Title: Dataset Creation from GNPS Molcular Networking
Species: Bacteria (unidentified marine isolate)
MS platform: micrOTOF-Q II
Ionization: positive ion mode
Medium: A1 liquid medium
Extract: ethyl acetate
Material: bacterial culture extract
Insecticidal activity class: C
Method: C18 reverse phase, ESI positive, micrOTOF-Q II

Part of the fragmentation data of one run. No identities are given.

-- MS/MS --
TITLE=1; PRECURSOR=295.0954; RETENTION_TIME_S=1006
m/z	rel. int.
293.063	41.80
292.967	29.86
286.354	19.40
284.195	25.37
282.894	23.88
280.160	65.67
279.098	50.73
278.107	49.24
277.765	25.37
277.208	55.22
276.167	50.73
273.088	44.78
268.760	17.91
265.145	53.71
265.063	37.30
263.079	53.71
262.188	31.35
261.261	31.35
261.143	40.31
257.080	61.18
250.075	31.35
248.793	31.35
162.131	71.63
139.119	53.71
123.119	65.67
110.043	58.20
109.045	23.88
107.082	53.71
106.074	82.08
94.020	68.65
93.056	100.00
91.053	92.53

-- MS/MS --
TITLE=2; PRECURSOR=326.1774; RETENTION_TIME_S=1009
m/z	rel. int.
326.174	100.00
324.136	4.54
313.099	3.63
309.204	5.35
308.186	3.36
298.202	4.72
297.114	3.90
295.142	3.36
294.147	58.06
291.213	3.45
291.138	3.63
288.188	3.72
281.083	3.81
280.154	6.53
279.133	3.63
275.202	4.35
273.175	5.26
271.163	3.27
267.166	4.81
266.156	5.17
168.088	3.45
167.073	3.18
162.046	3.18
150.074	3.27
139.106	4.63
138.035	3.63
137.092	3.72
129.067	3.72
127.069	3.54
121.023	3.54
120.088	4.81
116.047	3.72
106.089	3.63
105.030	13.79
103.049	6.45
91.051	3.63

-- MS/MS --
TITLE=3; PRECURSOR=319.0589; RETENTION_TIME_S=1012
m/z	rel. int.
319.060	100.00
317.289	18.03
317.153	24.05
317.126	33.89
306.074	15.84
305.020	12.02
303.163	19.68
302.111	30.05
301.322	20.76
301.169	9.29
300.367	6.01
300.086	19.68
299.212	17.48
299.131	20.76
292.173	12.57
290.977	22.95
289.271	16.94
285.718	5.47
285.167	15.30
283.218	20.76
272.174	24.05
271.095	27.32
270.102	14.76
268.112	15.84
259.235	5.47
259.111	25.15
173.050	7.10
167.066	16.39
141.126	21.31
135.100	17.48
115.078	16.94
110.055	19.13
101.054	18.03
96.079	6.56
95.078	18.03
91.051	15.84

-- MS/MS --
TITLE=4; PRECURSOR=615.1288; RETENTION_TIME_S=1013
m/z	rel. int.
360.081	6.56
320.060	18.79
319.056	100.00
317.124	10.93

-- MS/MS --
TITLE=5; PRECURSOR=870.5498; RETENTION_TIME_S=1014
m/z	rel. int.
870.539	100.00
855.526	62.40
854.529	36.52
853.531	44.53
645.432	28.81
526.338	27.73
481.310	39.48
458.256	47.19
456.276	28.27
429.229	30.13
427.265	45.87
418.248	29.08
417.262	26.39
384.231	26.12
376.195	58.94
375.222	37.33
359.178	46.66
358.182	28.27
355.241	25.61
348.225	35.21
347.217	59.72
346.207	41.06
342.220	24.54
341.223	28.00
324.197	39.48
319.179	25.61
318.188	28.00
301.197	34.13
299.194	41.33
298.207	35.74
285.177	27.73
284.198	40.53
280.180	33.06
270.183	39.48
120.078	37.60
101.067	47.19

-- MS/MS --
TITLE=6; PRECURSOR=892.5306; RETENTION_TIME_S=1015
m/z	rel. int.
866.542	100.00
865.713	23.07
865.531	58.79
850.520	28.56
821.470	20.32
818.488	21.42
800.576	22.52
783.498	25.27
780.438	29.13
765.102	19.78
752.456	25.83
746.458	23.07
684.272	19.78
667.379	20.87
639.447	21.97
613.823	24.72
603.372	19.23
597.283	33.52
581.214	22.52
558.338	20.32
551.502	25.83
538.841	23.62
526.445	22.52
519.303	34.62
480.160	23.62
479.147	20.87
470.398	21.97
467.234	20.87
446.208	28.03
445.155	29.66
418.273	24.17
386.123	23.62
371.027	19.78
354.090	19.78
321.140	21.42
312.060	20.32

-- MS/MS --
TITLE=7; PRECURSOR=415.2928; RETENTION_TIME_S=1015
m/z	rel. int.
415.297	100.00
413.299	2.08
413.084	1.04
412.167	1.11
399.214	2.08
396.162	1.56
385.208	3.18
381.171	1.04
380.311	1.18
379.241	1.93
373.083	1.06
367.219	1.46
361.285	1.34
360.236	1.93
357.205	1.49
354.073	1.06
353.253	2.17
346.227	1.16
345.182	1.67
342.118	1.11
341.197	1.60
338.130	0.99
321.215	13.28
302.225	0.99
300.141	1.23
299.166	0.97
294.071	1.18
290.211	0.97
281.189	1.04
278.174	10.26
257.105	0.97
246.202	1.08
147.091	4.22
104.046	1.08
101.081	1.06
93.057	1.13

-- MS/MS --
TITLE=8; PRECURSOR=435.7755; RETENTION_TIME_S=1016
m/z	rel. int.
434.251	35.33
433.239	28.86
431.282	30.83
429.253	31.35
420.197	36.33
419.357	48.75
418.325	26.37
417.229	100.00
403.266	34.33
401.304	41.80
401.230	28.86
400.324	69.14
390.112	26.86
384.238	32.84
373.241	41.28
363.212	26.86
359.160	27.86
355.233	34.33
347.204	26.86
342.284	28.37
326.232	32.84
324.116	26.86
307.156	25.37
305.138	26.86
303.113	25.37
296.186	43.77
291.091	30.83
289.101	25.37
284.189	44.78
281.122	31.84
267.081	27.37
137.076	36.82
120.079	56.20
116.067	28.86
105.072	53.22
91.053	25.88

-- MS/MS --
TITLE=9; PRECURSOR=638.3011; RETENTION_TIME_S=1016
m/z	rel. int.
636.364	15.87
635.278	7.80
623.175	12.35
621.280	20.15
618.299	11.05
535.229	17.30
523.477	12.61
517.219	8.19
458.188	8.06
452.208	10.40
450.236	8.97
449.205	22.89
439.197	8.06
432.189	17.94
431.403	9.63
431.180	38.35
414.174	9.63
391.078	7.41
365.197	7.54
365.072	8.84
364.180	12.88
347.190	10.53
346.178	12.09
345.153	100.00
330.210	7.28
330.121	11.18
327.146	32.91
313.172	10.02
311.212	9.63
298.088	8.06
292.110	7.93
285.182	8.84
279.178	9.36
277.123	15.99
273.123	7.67
119.088	11.96

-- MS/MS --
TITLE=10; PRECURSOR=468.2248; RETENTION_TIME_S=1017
m/z	rel. int.
432.303	5.00
415.308	5.55
414.297	13.59
393.201	6.90
295.122	16.03
294.122	94.58
274.083	9.47
267.132	22.17
266.129	100.00
105.070	5.13

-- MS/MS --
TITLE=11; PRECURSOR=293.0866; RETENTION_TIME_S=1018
m/z	rel. int.
293.087	100.00
291.244	28.34
291.153	9.52
290.995	3.33
282.055	8.81
278.108	7.86
277.218	10.47
276.760	3.33
276.226	7.62
276.128	10.24
266.124	7.62
157.013	8.81
149.075	7.86
147.087	5.00
133.096	11.90
121.091	9.05
111.043	11.66
109.025	28.56
107.052	20.24
106.068	8.57
105.068	7.14
97.987	9.52
93.056	3.57
90.950	4.28

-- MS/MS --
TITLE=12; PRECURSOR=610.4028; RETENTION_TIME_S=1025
m/z	rel. int.
610.403	100.00
608.629	5.45
608.275	9.63
595.319	6.42
594.369	7.68
592.277	6.32
591.245	7.01
580.447	4.96
562.304	5.84
533.334	5.45
527.227	4.96
477.183	7.01
476.219	8.07
464.749	6.13
433.177	4.86
429.183	5.84
413.240	4.86
377.197	4.86
367.146	9.44
355.221	6.81
355.058	7.98
354.133	8.37
353.213	5.74
323.188	6.71
317.108	6.13
316.137	5.35
311.162	12.65
295.114	5.15
294.130	11.38
286.275	4.96
272.147	4.96
268.121	4.86
263.046	5.55
134.038	5.93
110.063	7.88
105.062	7.10

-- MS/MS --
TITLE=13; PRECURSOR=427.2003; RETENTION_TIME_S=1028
m/z	rel. int.
425.306	7.26
425.205	7.00
411.179	10.15
410.165	5.25
408.228	9.36
404.115	4.03
393.188	6.38
373.265	4.20
366.176	4.64
365.138	6.65
355.264	5.95
352.110	4.20
345.208	4.90
342.209	5.08
319.159	4.29
309.134	7.79
308.140	48.22
281.141	28.17
280.144	100.00
185.063	5.60
167.050	7.35
137.068	5.42
131.050	4.03
121.070	4.37
105.067	5.95
92.051	4.72

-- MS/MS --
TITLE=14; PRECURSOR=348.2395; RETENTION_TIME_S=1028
m/z	rel. int.
346.266	42.86
345.127	50.55
332.294	43.96
331.191	100.00
328.232	64.82
320.128	61.53
317.097	96.71
313.194	61.53
311.210	62.62
309.089	40.67
297.152	41.77
297.069	57.14
290.062	60.43
289.100	94.51
284.261	54.94
279.181	46.16
275.175	45.06
273.140	58.23
270.180	38.47
268.206	45.06
262.114	41.77
250.317	56.04
213.172	35.15
161.087	46.16
149.090	43.96
123.084	42.86
120.036	42.86
117.064	53.84
116.046	52.74
115.066	52.74
109.101	47.26
107.047	39.57
106.068	39.57
105.030	78.04
98.993	46.16
96.082	69.21

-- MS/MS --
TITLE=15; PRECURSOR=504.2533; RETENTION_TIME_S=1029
m/z	rel. int.
504.253	100.00
502.282	7.24
501.359	4.28
487.215	3.97
486.186	4.03
485.242	3.53
470.284	3.90
460.111	4.97
458.275	3.78
401.277	4.79
391.197	6.55
385.128	3.53
376.214	3.53
373.176	4.60
372.154	5.73
371.152	14.79
366.169	3.34
355.188	3.46
354.128	4.91
352.175	3.90
351.131	4.66
349.123	3.46
347.215	8.75
341.183	4.47
331.191	3.34
304.100	5.35
297.087	4.97
296.146	4.16
295.138	6.36
290.178	4.91
287.117	3.59
278.187	3.90
151.090	3.34
109.062	6.87
105.066	6.05
91.052	5.29

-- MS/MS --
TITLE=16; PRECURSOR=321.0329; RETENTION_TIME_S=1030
m/z	rel. int.
319.285	46.01
319.158	46.01
305.112	45.01
304.213	43.01
303.362	42.01
303.232	57.02
303.128	27.00
302.183	46.01
293.038	53.99
292.156	32.00
288.108	33.00
287.128	48.00
283.261	36.99
279.157	38.99
277.122	42.01
276.134	30.01
275.115	38.99
274.177	36.00
270.161	27.99
263.088	27.00
260.293	25.00
259.123	37.99
150.101	24.00
146.040	26.00
133.076	39.99
119.092	44.01
118.063	100.00
117.055	46.01
115.047	49.00
109.030	32.00
107.096	45.01
105.079	62.01
96.040	47.01
95.081	42.01
94.069	57.02
93.065	30.01

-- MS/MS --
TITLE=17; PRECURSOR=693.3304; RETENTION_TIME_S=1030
m/z	rel. int.
693.326	100.00
691.348	27.34
690.453	11.35
677.274	7.81
641.345	8.91
631.295	7.57
574.361	6.84
559.167	8.67
541.265	6.71
509.182	12.33
501.245	8.18
483.150	7.32
450.212	8.79
425.264	7.08
420.154	7.45
412.136	7.20
409.118	15.50
408.104	7.45
405.209	16.36
393.206	10.99
392.221	6.59
388.181	6.96
380.076	8.42
373.192	7.81
367.143	11.84
365.185	6.59
352.126	9.77
349.294	6.96
335.179	13.92
334.171	17.94
323.158	8.18
320.182	9.89
302.280	8.79
285.134	6.59
267.125	8.30
266.137	15.62

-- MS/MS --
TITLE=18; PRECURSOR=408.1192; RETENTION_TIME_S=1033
m/z	rel. int.
408.119	100.00
406.236	44.65
393.057	16.60
390.204	16.99
389.224	26.10
386.330	16.60
373.229	16.21
370.208	18.97
362.227	21.74
359.191	20.15
357.360	16.21
356.295	28.05
347.009	16.99
343.168	17.79
333.126	18.18
329.052	16.99
305.170	18.97
302.118	15.81
296.107	24.90
294.121	22.13
293.152	25.29
291.232	17.40
268.066	18.58
266.129	15.81
263.092	15.81
153.065	16.60
142.079	16.99
135.114	17.79
132.074	18.97
130.076	18.58
124.087	17.40
109.027	17.40
108.083	22.92
105.076	16.21
99.042	19.37
91.055	20.95

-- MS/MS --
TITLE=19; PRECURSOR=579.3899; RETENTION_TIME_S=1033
m/z	rel. int.
577.278	11.76
563.352	4.35
543.446	4.88
536.308	4.88
519.171	5.58
516.130	6.36
503.207	4.53
501.388	6.10
480.389	4.79
463.273	5.40
432.176	5.58
418.327	4.35
417.329	29.96
414.305	6.10
407.115	7.84
401.341	8.01
400.335	24.83
399.325	100.00
386.303	4.27
363.310	5.75
356.302	4.62
350.153	5.31
345.083	6.88
341.082	5.49
314.072	4.44
313.141	4.70
309.194	4.88
302.265	4.27
295.113	4.70
292.102	8.89
281.163	5.40
273.133	6.36
269.089	4.97
120.036	6.10
109.061	7.14
105.056	4.79

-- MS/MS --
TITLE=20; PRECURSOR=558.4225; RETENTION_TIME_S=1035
m/z	rel. int.
558.416	100.00
556.274	41.80
555.383	16.72
542.390	30.03
541.397	51.07
541.229	15.48
539.246	23.54
525.289	18.88
523.254	17.03
507.241	17.96
504.285	16.10
475.209	17.03
457.274	15.78
453.162	16.10
427.188	19.81
426.115	15.17
405.171	16.41
387.138	15.17
367.254	22.91
363.288	15.78
350.267	17.65
349.269	22.29
349.141	36.23
316.064	14.86
309.226	25.71
305.151	15.48
272.077	15.17
271.064	16.10
233.169	24.77
171.082	14.86
126.037	19.81
117.088	63.13
107.078	17.33
105.075	14.86
97.056	15.48
96.047	15.48

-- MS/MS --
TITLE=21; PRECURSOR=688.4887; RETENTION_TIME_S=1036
m/z	rel. int.
686.401	35.47
685.381	32.10
673.419	31.20
672.343	58.40
671.345	100.00
654.363	24.77
645.370	25.07
562.309	22.02
508.137	31.49
507.362	17.43
446.276	19.26
439.281	16.82
432.213	20.48
419.247	18.65
413.281	34.86
405.193	17.13
381.178	18.35
377.144	16.82
371.098	22.94
361.238	21.72
359.157	20.18
349.128	17.74
347.097	19.26
345.238	18.04
344.142	19.87
341.120	22.94
337.260	19.57
335.103	18.35
329.150	18.04
300.197	21.72
296.147	19.87
287.188	20.80
282.177	25.07
261.077	16.52
119.085	24.46
115.077	33.64

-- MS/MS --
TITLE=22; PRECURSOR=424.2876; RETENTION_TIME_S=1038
m/z	rel. int.
424.282	100.00
422.212	4.51
407.263	4.90
397.296	24.87
396.288	94.63
379.258	4.55
363.134	3.85
121.060	8.29
105.067	4.20

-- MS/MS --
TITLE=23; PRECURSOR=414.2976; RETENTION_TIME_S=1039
m/z	rel. int.
414.294	100.00
412.301	19.64
412.201	12.35
397.145	12.76
388.135	10.93
383.093	11.13
379.231	9.11
375.126	11.54
360.335	11.74
359.306	15.99
356.061	10.53
351.278	9.92
349.310	8.50
342.280	13.77
342.133	9.72
341.286	44.53
333.268	9.11
325.203	8.70
321.254	38.45
317.080	9.31
309.175	10.53
307.247	10.93
301.143	8.50
298.102	13.16
289.096	10.32
285.253	10.53
284.107	18.82
282.116	13.77
282.014	9.11
259.147	9.92
133.096	12.76
126.050	10.73
123.079	9.92
120.049	10.73
107.083	10.32
105.030	10.73

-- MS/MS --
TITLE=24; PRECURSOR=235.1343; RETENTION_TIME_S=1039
m/z	rel. int.
130.061	11.35
128.045	6.43
117.057	13.05
116.049	100.00
104.053	17.65
103.050	14.44
101.037	4.16
91.049	15.89
89.035	15.26

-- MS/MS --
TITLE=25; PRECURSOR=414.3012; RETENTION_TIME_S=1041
m/z	rel. int.
414.297	100.00
412.354	16.36
412.174	14.72
399.208	24.30
396.216	13.09
379.232	24.77
375.170	10.28
370.238	13.55
362.183	11.21
361.255	15.42
360.287	26.88
344.886	9.81
342.293	12.15
341.370	13.09
340.256	18.69
331.212	10.75
330.122	12.15
321.264	14.01
317.236	11.45
317.090	17.76
314.126	20.56
311.157	9.58
306.197	15.89
298.120	10.75
284.333	10.52
280.105	11.68
277.139	10.05
271.092	30.83
269.091	10.05
264.930	11.45
231.172	9.58
124.078	10.98
121.062	10.52
107.080	19.63
105.065	25.00
98.060	10.98

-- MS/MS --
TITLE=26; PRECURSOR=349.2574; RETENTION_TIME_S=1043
m/z	rel. int.
339.696	45.46
333.207	65.94
331.239	60.25
331.091	56.84
330.234	87.54
330.074	57.96
329.189	63.64
316.116	84.09
313.217	79.55
310.233	56.84
306.137	45.46
304.124	44.31
302.177	43.19
302.089	88.63
300.090	50.00
295.203	64.79
289.153	46.61
277.094	42.04
276.070	45.46
273.210	43.19
268.125	60.25
264.161	47.73
152.094	42.04
146.097	63.64
135.033	55.69
118.066	100.00
111.054	44.31
109.114	60.25
108.091	59.10
106.086	54.57
105.048	50.00
102.136	42.04
99.075	53.42
98.986	43.19
98.105	44.31
98.055	63.64

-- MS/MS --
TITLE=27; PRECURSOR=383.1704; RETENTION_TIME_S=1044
m/z	rel. int.
381.238	7.88
368.158	5.79
367.213	12.63
365.119	4.40
364.310	7.76
359.664	4.64
356.152	10.20
354.230	4.87
354.085	4.29
350.150	4.40
341.113	5.10
338.286	5.91
337.169	4.64
331.215	4.98
330.217	4.40
323.168	6.95
318.203	9.39
314.116	5.56
308.137	28.39
306.035	4.52
303.196	4.87
296.115	5.56
290.117	6.49
289.132	4.52
285.095	4.75
281.131	10.89
280.147	100.00
274.156	6.02
270.084	6.60
261.144	4.75
135.020	6.84
122.948	4.29
107.083	11.01
106.077	4.98
101.054	5.45
98.056	4.64

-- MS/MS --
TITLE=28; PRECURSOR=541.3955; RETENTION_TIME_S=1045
m/z	rel. int.
539.277	100.00
538.307	54.78
526.336	67.88
524.282	60.72
523.265	58.31
521.647	54.78
509.278	85.73
468.315	60.72
456.236	58.31
452.212	57.14
444.095	54.78
437.237	58.31
428.203	82.15
427.212	54.78
406.290	67.88
385.148	90.49
375.086	66.65
354.119	69.05
347.148	79.74
343.230	57.14
335.150	54.78
332.160	79.74
329.135	55.96
315.992	53.55
313.116	60.72
311.191	58.31
308.103	57.14
305.290	57.14
292.076	60.72
284.090	54.78
278.137	57.14
273.164	53.55
268.247	53.55
261.223	54.78
117.092	61.89
105.038	58.31

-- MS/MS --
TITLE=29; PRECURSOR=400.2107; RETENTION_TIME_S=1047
m/z	rel. int.
398.339	79.44
386.093	17.33
385.218	15.17
384.264	24.19
383.185	25.64
382.222	16.25
380.087	17.33
371.114	14.08
366.245	20.58
366.136	20.22
357.114	15.17
354.221	24.92
351.147	18.05
349.196	16.62
336.118	18.05
315.201	14.08
307.179	16.96
304.229	15.17
300.114	29.25
294.156	19.50
289.064	20.22
286.201	23.11
281.083	28.52
280.210	14.44
279.115	22.02
266.063	21.31
262.126	26.00
159.061	46.94
158.055	25.28
149.057	18.05
136.086	16.96
135.064	18.41
130.067	100.00
110.102	14.81
105.066	19.50
103.052	30.33

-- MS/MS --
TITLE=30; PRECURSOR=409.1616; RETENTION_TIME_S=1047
m/z	rel. int.
407.198	25.42
391.374	19.40
391.219	25.08
390.235	31.10
390.071	13.04
384.152	13.04
380.129	16.39
375.288	12.71
366.172	14.38
358.233	13.04
355.240	24.41
345.212	17.05
320.172	13.04
316.111	100.00
313.104	15.72
309.249	13.04
308.137	12.71
307.170	14.71
299.201	16.72
292.991	16.05
292.212	25.08
290.087	16.05
288.170	15.05
268.113	13.37
262.210	17.72
254.100	14.38
251.060	16.39
164.023	13.71
141.065	15.38
121.093	17.05
121.034	12.38
119.099	14.71
116.077	15.05
105.042	29.42
104.044	17.39
100.050	16.05

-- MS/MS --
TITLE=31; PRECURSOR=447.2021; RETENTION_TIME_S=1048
m/z	rel. int.
445.359	17.24
445.260	21.29
432.301	6.34
431.269	10.01
430.276	6.46
429.193	6.08
428.327	5.83
417.319	6.08
414.296	96.19
403.225	7.48
399.246	7.48
398.327	6.34
395.180	6.21
388.171	5.83
383.135	5.96
363.155	12.29
362.150	100.00
339.274	22.44
323.113	5.83
321.249	14.70
318.151	24.08
316.141	7.86
313.246	6.97
302.220	6.97
302.056	6.08
300.204	10.01
299.207	6.97
291.165	7.10
290.163	16.48
277.100	7.60
274.103	16.86
267.206	6.21
266.883	6.84
111.112	10.01
109.070	6.08
105.071	15.59

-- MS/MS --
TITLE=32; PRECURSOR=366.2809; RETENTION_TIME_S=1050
m/z	rel. int.
363.239	11.11
350.257	33.08
349.262	100.00
349.063	14.47
347.210	13.18
305.216	11.88
300.141	13.70
297.190	12.66
295.192	11.63
291.230	19.64
281.138	12.66
280.132	10.60
277.140	11.63
269.095	11.11
268.140	38.77
267.137	11.63
264.191	12.40
260.158	11.37
251.130	12.66
157.131	14.21
139.044	11.63
131.073	11.88
130.071	14.21
120.074	18.60
117.085	29.71
115.084	27.39
114.122	16.80
113.040	11.88
112.037	13.95
107.061	13.95
106.080	14.47
105.063	12.40
104.060	14.21
101.092	10.60
99.069	21.45
96.043	11.88

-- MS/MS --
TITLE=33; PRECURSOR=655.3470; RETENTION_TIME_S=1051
m/z	rel. int.
653.376	28.69
652.283	23.37
627.346	19.67
593.289	19.67
509.234	25.83
498.111	28.69
488.312	19.67
483.286	25.41
481.133	19.67
465.201	20.50
446.263	26.64
445.269	44.67
429.244	28.69
413.268	66.00
401.337	36.08
400.301	21.73
386.242	31.96
368.334	19.67
364.135	50.41
357.174	22.13
351.221	19.67
348.165	21.73
328.171	27.46
309.190	28.29
302.177	22.96
301.189	42.21
300.189	100.00
299.976	23.77
294.106	29.10
282.174	23.37
250.151	19.67
149.023	23.37
132.094	23.37
109.054	22.96
105.054	21.73
91.048	35.25

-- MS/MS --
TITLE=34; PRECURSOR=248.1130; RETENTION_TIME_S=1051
m/z	rel. int.
221.180	10.69
220.113	11.11
161.051	16.77
152.108	9.01
144.814	7.76
144.021	7.55
142.086	8.81
134.103	5.66
133.058	38.35
131.030	8.39
130.061	16.14
129.056	100.00
128.045	28.30
122.053	8.39
119.044	6.71
118.052	10.48
116.050	7.76
111.080	8.39
109.087	7.76
106.066	5.45
105.056	10.90
104.044	7.34
103.051	17.82
102.042	90.58
91.053	12.16

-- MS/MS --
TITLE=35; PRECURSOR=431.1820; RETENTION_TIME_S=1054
m/z	rel. int.
429.317	62.89
416.128	17.59
413.361	8.61
412.229	8.22
412.142	10.13
411.258	8.98
401.170	11.09
395.347	8.41
395.212	10.13
379.201	8.03
378.109	11.85
368.133	10.71
366.122	8.80
357.222	9.94
356.335	9.18
335.151	10.13
334.140	9.56
316.094	14.15
312.180	9.37
311.087	21.23
301.102	8.22
299.108	100.00
297.203	9.18
290.178	9.37
285.118	9.18
271.129	10.90
270.096	17.59
264.119	8.41
261.209	9.18
244.151	10.13
157.092	8.22
132.083	9.18
131.042	9.18
111.078	7.84
105.030	12.43
103.054	8.98

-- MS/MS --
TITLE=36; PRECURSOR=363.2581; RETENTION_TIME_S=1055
m/z	rel. int.
361.223	19.52
354.192	5.21
344.257	11.03
338.110	5.58
332.141	4.85
328.241	29.32
327.231	100.00
326.215	6.18
322.798	5.82
322.147	10.30
318.231	9.09
315.080	5.45
309.233	5.58
309.140	4.97
305.177	10.55
301.193	10.78
299.133	5.09
294.162	8.97
293.101	5.82
291.193	4.97
288.094	5.09
278.070	5.09
268.168	5.45
262.113	5.45
258.119	6.06
257.143	4.85
253.202	9.70
159.128	7.88
129.069	11.03
124.964	6.18
120.083	6.43
114.124	4.85
109.098	4.85
107.084	5.45
104.990	4.73
99.037	4.97

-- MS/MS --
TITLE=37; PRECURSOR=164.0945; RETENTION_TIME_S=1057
m/z	rel. int.
134.828	14.67
115.054	22.28
109.212	4.35
105.063	100.00

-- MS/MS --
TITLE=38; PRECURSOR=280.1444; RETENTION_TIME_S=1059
m/z	rel. int.
280.144	100.00
265.995	9.36
265.097	13.22
262.172	15.48
250.061	10.32
219.914	4.52
158.114	28.71
145.078	13.55
130.073	15.48
105.040	20.97
95.081	20.32
95.003	18.71
92.053	12.90
91.981	3.87
91.051	69.68

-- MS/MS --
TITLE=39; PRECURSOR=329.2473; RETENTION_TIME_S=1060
m/z	rel. int.
327.718	17.57
327.215	45.36
315.185	30.74
313.085	37.55
311.240	18.05
300.052	18.54
299.126	27.81
295.217	28.78
293.158	17.08
283.225	29.76
283.057	20.00
281.172	38.53
278.174	21.46
277.220	26.34
275.201	24.88
272.077	22.44
269.202	19.02
268.263	17.08
267.185	25.85
257.127	18.05
256.115	17.57
255.151	26.83
165.111	20.00
135.122	24.88
131.087	20.48
121.091	24.88
119.085	30.25
109.104	19.51
107.081	34.16
105.069	100.00
103.053	21.95
101.078	21.95
95.081	49.76
93.065	22.44
92.067	25.37
91.047	19.51

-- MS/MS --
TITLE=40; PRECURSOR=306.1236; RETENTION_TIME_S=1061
m/z	rel. int.
304.293	44.09
304.107	100.00
297.679	19.36
288.965	9.68
288.201	41.94
275.073	43.02
274.085	96.78
271.150	35.47
270.126	22.58
262.127	37.65
261.160	58.06
259.122	10.75
259.021	43.02
257.984	53.76
225.145	39.79
220.086	40.87
173.023	34.40
151.006	39.79
137.057	51.61
134.082	16.13
133.052	46.24
130.064	32.25
123.068	12.90
113.090	37.65
107.973	45.17
107.078	46.24
105.080	37.65
105.027	65.58
103.047	47.31
97.103	36.55
94.052	54.83
